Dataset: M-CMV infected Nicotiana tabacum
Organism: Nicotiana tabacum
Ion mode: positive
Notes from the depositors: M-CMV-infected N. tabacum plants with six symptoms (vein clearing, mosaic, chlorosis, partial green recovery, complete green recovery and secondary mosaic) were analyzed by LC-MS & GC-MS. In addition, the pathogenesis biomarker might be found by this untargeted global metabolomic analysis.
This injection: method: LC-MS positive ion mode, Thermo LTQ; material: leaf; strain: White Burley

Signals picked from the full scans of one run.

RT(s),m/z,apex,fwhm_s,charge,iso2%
1,154.8,4.7e5,2,-,-
1,136.9,3.3e5,2,-,-
1,182.8,1.2e5,2,-,-
32,136.8,1.7e6,4,-,-
32,146.1,6.9e5,4,-,-
32,180.8,4.7e5,4,-,-
32,234.0,1.9e5,5,-,-
32,194.2,1.1e5,3,-,-
32,250.7,1.0e5,4,-,-
33,218.8,1.0e6,4,-,-
33,152.9,7.5e5,4,-,-
33,138.1,7.1e5,5,-,-
33,234.8,4.2e5,4,1,-
33,219.9,3.1e5,4,-,-
33,133.0,2.4e5,5,-,-
33,246.9,1.3e5,3,-,-
33,122.9,6.8e6,4,1,15
33,150.9,3.2e6,4,-,-
33,164.8,8.5e5,4,-,-
33,105.0,7.3e5,4,1,16
33,166.1,5.1e5,4,-,-
33,184.7,3.5e5,3,-,-
33,118.9,3.5e5,4,-,-
33,220.9,3.3e5,4,1,13
33,156.6,1.9e5,4,-,-
33,248.8,1.6e5,4,-,-
33,180.1,1.5e5,5,-,-
34,166.7,2.2e6,5,-,-
34,138.8,1.9e6,4,-,-
34,152.0,6.6e5,4,-,-
34,89.0,6.0e5,5,1,-
34,120.9,3.4e5,4,-,-
34,194.8,3.3e5,4,-,-
34,232.8,3.1e5,5,-,-
34,148.9,2.9e5,5,-,-
34,178.9,2.7e5,5,-,-
34,184.1,1.6e5,4,-,-
34,248.2,1.2e5,3,-,-
34,147.1,1.7e5,5,-,-
34,134.9,1.2e5,5,-,-
